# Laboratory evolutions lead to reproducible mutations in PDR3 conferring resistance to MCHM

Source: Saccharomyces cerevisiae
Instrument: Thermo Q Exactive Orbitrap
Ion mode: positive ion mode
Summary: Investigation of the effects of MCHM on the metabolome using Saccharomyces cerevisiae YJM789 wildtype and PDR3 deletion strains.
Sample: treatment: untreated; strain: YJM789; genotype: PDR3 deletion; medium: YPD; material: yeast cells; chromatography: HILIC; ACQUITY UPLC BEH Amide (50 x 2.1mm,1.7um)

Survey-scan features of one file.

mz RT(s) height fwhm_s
265.195 188 2.2e5 5
380.337 188 1.8e5 15
246.134 188 1.7e5 10
152.036 189 2.0e6 5
170.041 189 2.0e6 5
415.854 189 1.6e6 4
115.558 189 1.5e6 5
296.966 189 1.4e6 5
95.546 189 1.2e6 3
124.042 189 1.2e6 5
95.048 189 1.1e6 4
115.059 189 1.1e6 3
110.017 189 1.1e6 10
74.531 189 1.0e6 5
141.051 189 9.4e5 5
74.033 189 9.1e5 5
82.014 189 7.7e5 5
122.521 189 7.6e5 4
104.547 189 7.6e5 5
115.061 189 7.3e5 4
147.072 189 7.1e5 5
103.051 189 6.7e5 4
169.046 189 6.7e5 4
137.526 189 6.2e5 3
53.019 189 6.0e5 4
203.007 189 5.4e5 4
74.034 189 5.4e5 3
194.060 189 4.7e5 4
104.049 189 4.7e5 5
83.537 189 4.6e5 4
92.041 189 4.4e5 4
255.939 189 4.0e5 4
194.022 189 3.4e5 21
211.068 189 3.4e5 5
512.241 189 3.1e5 3
110.038 189 3.0e5 18
409.890 189 2.7e5 5
155.502 189 2.4e5 3
185.964 189 2.2e5 6
128.951 189 2.2e5 58
130.159 189 2.2e5 18
239.149 189 1.8e5 5
555.595 190 1.0e6 3
172.957 190 6.0e5 22
386.194 190 2.9e5 7
549.580 190 2.6e5 3
244.024 190 2.4e5 3
305.994 190 1.6e5 14
190.112 191 1.4e6 4
248.148 191 3.7e5 22
90.006 191 3.0e5 26
219.970 191 2.5e5 18
196.994 191 2.4e5 30
108.023 191 2.3e5 7
260.996 191 2.0e5 15
102.510 192 2.1e6 4
194.975 192 1.9e6 4
116.015 192 1.6e6 4
99.014 192 1.6e6 6
156.593 192 1.4e6 4
130.522 192 1.1e6 21
227.983 192 1.1e6 66
104.508 192 8.5e5 4
249.458 192 6.4e5 4
524.882 192 5.4e5 3
393.913 192 5.3e5 4
149.953 192 5.2e5 4
408.543 192 4.6e5 4
94.503 192 4.3e5 4
235.640 192 4.1e5 4
237.020 192 4.0e5 12
162.985 192 3.9e5 3
114.519 192 3.4e5 10
287.682 192 2.4e5 3
195.994 192 2.6e6 30
115.016 192 2.2e6 4
103.508 192 1.2e6 4
146.981 192 1.1e6 26
251.167 192 9.9e5 4
93.505 192 9.3e5 4
192.124 192 7.6e5 5
215.803 192 6.6e5 3
167.780 192 5.5e5 3
317.507 192 4.9e5 5
143.091 192 4.0e5 4
175.492 192 3.7e5 12
151.950 192 3.6e5 3
95.502 192 3.4e5 3
223.161 193 5.6e5 6
149.110 193 4.8e5 6
257.179 193 3.7e5 5
162.785 193 3.5e5 3
252.163 193 3.5e5 6
247.130 193 3.4e5 5
184.449 193 3.0e5 3
154.967 193 2.6e5 18
227.643 193 2.2e5 9
129.103 193 1.7e5 22
208.653 194 2.0e6 4
279.165 194 1.7e6 4
199.132 194 1.6e6 5
194.650 194 1.4e6 6
280.812 194 9.5e5 4
173.117 194 5.1e5 6
213.135 194 3.9e5 12
420.714 194 3.9e5 3
418.243 194 3.7e5 5
139.438 194 3.6e5 3
186.792 194 2.7e5 4
130.102 194 2.5e5 5
237.164 194 1.6e5 7
83.518 195 8.6e5 3
430.434 195 8.5e5 3
154.486 195 8.1e5 6
430.684 195 7.8e5 3
222.656 195 7.0e5 6
259.171 195 6.0e5 6
490.580 195 4.7e5 6
453.234 195 4.0e5 5
340.834 195 3.0e5 5
192.988 195 2.5e5 10
82.519 195 2.5e5 6
246.659 195 2.0e5 19
312.943 196 2.4e6 6
218.985 196 2.3e6 18
155.505 196 2.0e6 6
255.944 196 1.8e6 6
171.006 196 1.6e6 6
91.028 196 1.4e6 9
271.917 196 1.3e6 6
84.960 196 1.0e6 7
190.505 196 8.7e5 6
151.023 196 8.5e5 21
163.491 196 8.3e5 8
143.997 196 7.8e5 6
218.975 196 6.9e5 33
79.019 196 6.4e5 6
169.991 196 6.4e5 7
168.011 196 5.9e5 7
106.029 196 5.8e5 10
103.533 196 5.5e5 6
178.997 196 5.2e5 6
92.523 196 5.1e5 8
288.919 196 5.1e5 10
260.925 196 4.7e5 14
56.966 196 4.6e5 8
118.047 196 4.5e5 7
103.035 196 4.3e5 6
82.020 196 3.8e5 4
146.519 196 3.8e5 8
198.491 196 3.6e5 12
200.985 196 3.6e5 15
414.551 196 3.6e5 3
167.506 196 3.3e5 9
175.501 196 3.1e5 10
129.979 196 3.1e5 7
457.237 196 3.1e5 4
376.531 196 3.0e5 6
256.645 196 2.9e5 6
177.958 196 2.8e5 15
212.033 196 2.8e5 6
189.980 196 2.8e5 21
174.002 196 2.5e5 4
177.977 196 2.4e5 12
148.019 196 2.2e5 4
213.019 196 2.0e5 4
242.956 196 1.9e5 4
207.111 196 1.8e5 5
112.039 196 2.6e6 5
103.032 196 2.6e6 6
296.971 196 2.5e6 6
113.036 196 2.4e6 8
102.031 196 2.4e6 8
82.023 196 2.3e6 9
185.024 196 2.3e6 6
70.013 196 2.0e6 6
120.542 196 1.4e6 7
146.500 196 1.3e6 6
121.040 196 1.2e6 6
123.546 196 1.0e6 9
143.061 196 9.8e5 8
227.045 196 8.8e5 9
260.002 196 8.8e5 43
384.537 196 7.4e5 6
336.155 196 7.4e5 5
102.030 196 7.1e5 10
104.533 196 6.9e5 9
112.036 196 6.1e5 10
240.162 196 6.0e5 11
192.999 196 5.9e5 6
143.011 196 5.4e5 8
70.511 196 4.9e5 8
237.176 196 4.7e5 5
167.515 196 4.6e5 5
154.005 196 4.5e5 6
177.091 196 4.5e5 10
109.035 196 4.4e5 7
191.089 196 4.3e5 7
125.535 196 4.1e5 11
181.040 196 3.6e5 6
260.675 196 3.4e5 9
273.955 196 3.4e5 6
109.042 196 3.3e5 6
116.002 196 3.1e5 7
187.526 196 3.0e5 4
125.046 196 2.9e5 10
170.576 196 2.8e5 12
184.486 196 2.8e5 10
184.003 196 2.7e5 10
193.491 196 2.5e5 14
61.510 196 2.5e5 6
106.992 196 2.4e5 7
280.993 196 1.8e5 6
123.046 197 1.9e6 9
130.509 197 1.7e6 20
248.995 197 5.9e5 26
132.552 197 5.4e5 8
226.146 197 5.0e5 10
144.992 197 5.0e5 7
191.022 197 5.0e5 10
576.302 197 4.5e5 5
102.050 197 4.1e5 5
176.516 197 3.6e5 6
193.974 197 3.6e5 42
185.104 197 3.6e5 6
126.542 197 3.1e5 6
234.970 197 2.8e5 3
112.535 197 2.4e5 5
214.918 197 2.3e5 4
225.030 197 2.1e5 15
115.035 197 2.1e5 6
341.267 197 1.6e5 15
76.040 198 2.0e6 6
90.056 198 1.8e6 5
171.553 198 1.8e6 4
151.039 198 1.8e6 5
120.066 198 1.5e6 6
116.071 198 1.5e6 6
166.087 198 1.3e6 6
436.715 198 9.7e5 5
81.520 198 8.2e5 5
304.128 198 7.2e5 6
166.028 198 6.6e5 34
123.056 198 6.3e5 9
106.050 198 5.7e5 10
157.029 198 5.5e5 8
122.552 198 5.4e5 10
260.011 198 5.1e5 18
495.912 198 4.2e5 7
162.547 198 4.1e5 6
358.512 198 3.9e5 3
205.435 198 3.9e5 3
219.779 198 2.7e5 3
111.056 198 2.6e5 18
100.531 198 2.3e5 3
231.971 198 2.2e5 9
176.084 198 2.1e5 12
127.545 198 1.9e5 4
348.932 198 1.7e5 4
145.515 199 2.0e6 21
310.155 199 1.4e6 5
114.067 199 6.7e5 6
187.642 199 6.5e5 6
462.569 199 5.1e5 4
464.728 199 4.5e5 6
366.212 199 4.5e5 5
171.100 199 3.8e5 4
120.081 199 2.9e5 6
65.020 199 2.3e5 66
115.087 199 2.1e5 12
199.510 199 1.7e5 4
129.066 199 1.7e5 12
198.018 199 1.3e5 19
112.039 200 1.4e6 12
353.193 200 1.1e6 3
739.358 200 6.1e5 4
390.173 200 6.0e5 3
328.502 200 5.0e5 4
201.645 200 4.4e5 8
297.476 200 4.2e5 3
564.508 200 3.8e5 3
462.540 200 3.3e5 9
529.286 200 2.9e5 3
496.773 200 1.7e6 5
419.883 200 5.8e5 4
568.617 200 4.8e5 4
350.691 200 4.0e5 3
582.239 200 3.8e5 3
453.555 200 3.3e5 4
252.169 200 1.5e5 6
331.518 201 1.7e6 4
162.437 201 9.2e5 6
480.908 201 5.8e5 4
222.463 201 3.2e5 5
195.621 201 3.1e5 4
209.624 201 2.6e5 3
110.026 201 1.4e5 7
242.617 202 2.6e6 6
329.834 202 2.0e6 5
357.513 202 1.6e6 4
244.133 202 1.5e6 5
315.486 202 1.1e6 5
358.524 202 8.2e5 4
730.015 202 5.1e5 4
494.247 202 4.5e5 4
492.571 202 3.6e5 4
326.486 202 2.8e5 3
535.766 202 2.8e5 4
454.227 202 2.6e5 4
143.598 202 2.5e5 4
229.148 202 2.4e5 5
238.130 202 2.4e5 3
557.250 202 2.2e5 4
328.174 203 1.2e6 4
166.114 203 1.1e6 4
473.237 203 1.1e6 4
365.696 203 7.7e5 5
491.757 203 5.3e5 4
179.098 203 3.0e5 6
230.635 203 2.9e5 4
472.725 203 2.5e5 6
84.045 203 2.0e5 49
178.991 203 1.9e5 19
193.930 203 1.6e5 34
166.991 203 1.5e5 34
129.595 204 6.4e5 5
259.146 204 6.3e5 5
306.155 204 6.2e5 4
245.143 204 5.1e5 4
275.208 204 3.4e5 4
235.628 204 3.3e5 5
138.609 204 3.1e5 4
244.793 204 2.5e5 3
163.764 204 2.3e5 3
152.111 204 2.0e6 6
216.632 204 7.6e5 5
202.629 204 7.2e5 5
449.541 204 4.0e5 3
217.794 204 2.8e5 4
173.100 204 1.9e5 4
148.019 204 1.7e5 32
83.071 204 1.6e5 3
100.511 204 1.2e5 16
362.844 205 4.8e5 4
187.629 205 4.7e5 6
173.626 205 4.5e5 5
207.111 205 4.1e5 4
182.112 205 3.7e5 5
422.513 205 3.3e5 4
193.114 205 2.7e5 6
272.664 205 2.5e5 3
243.027 205 1.2e5 31
322.150 206 4.9e5 5
333.505 206 3.3e5 4
180.622 206 2.1e5 5
166.618 206 2.1e5 6
301.951 206 1.3e5 10
94.546 207 7.3e5 12
181.624 207 2.6e5 5
188.632 207 2.5e5 6
246.133 207 2.5e5 6
260.124 207 2.2e5 6
202.635 207 1.9e5 7
195.627 207 1.9e5 5
216.140 207 1.8e5 5
174.088 207 1.6e5 39
110.009 207 1.3e5 13
125.038 207 1.2e5 10
84.067 207 1.1e5 12
82.519 207 1.1e5 12
158.003 208 1.0e6 58
407.937 208 8.1e5 5
377.511 208 5.0e5 4
408.188 208 4.9e5 6
206.619 208 2.9e5 5
201.787 208 2.5e5 4
242.125 208 2.4e5 5
283.152 208 2.4e5 46
195.129 208 1.7e5 4
209.132 208 1.7e5 4
237.990 208 1.6e5 38
176.014 208 1.5e5 31
200.033 208 1.1e5 17
112.536 208 1.1e5 8
253.141 208 3.8e5 6
543.581 208 3.8e5 6
271.812 208 2.8e5 4
156.966 208 2.3e5 59
504.237 208 1.7e5 3
202.510 208 1.6e5 34
159.965 208 1.1e5 29
213.614 209 4.3e5 5
110.017 209 3.7e5 27
407.214 209 3.3e5 3
334.837 209 2.8e5 3
411.936 209 2.4e5 6
326.188 209 2.4e5 8
251.960 209 2.1e5 35
83.072 209 1.9e5 5
242.983 209 1.8e5 34
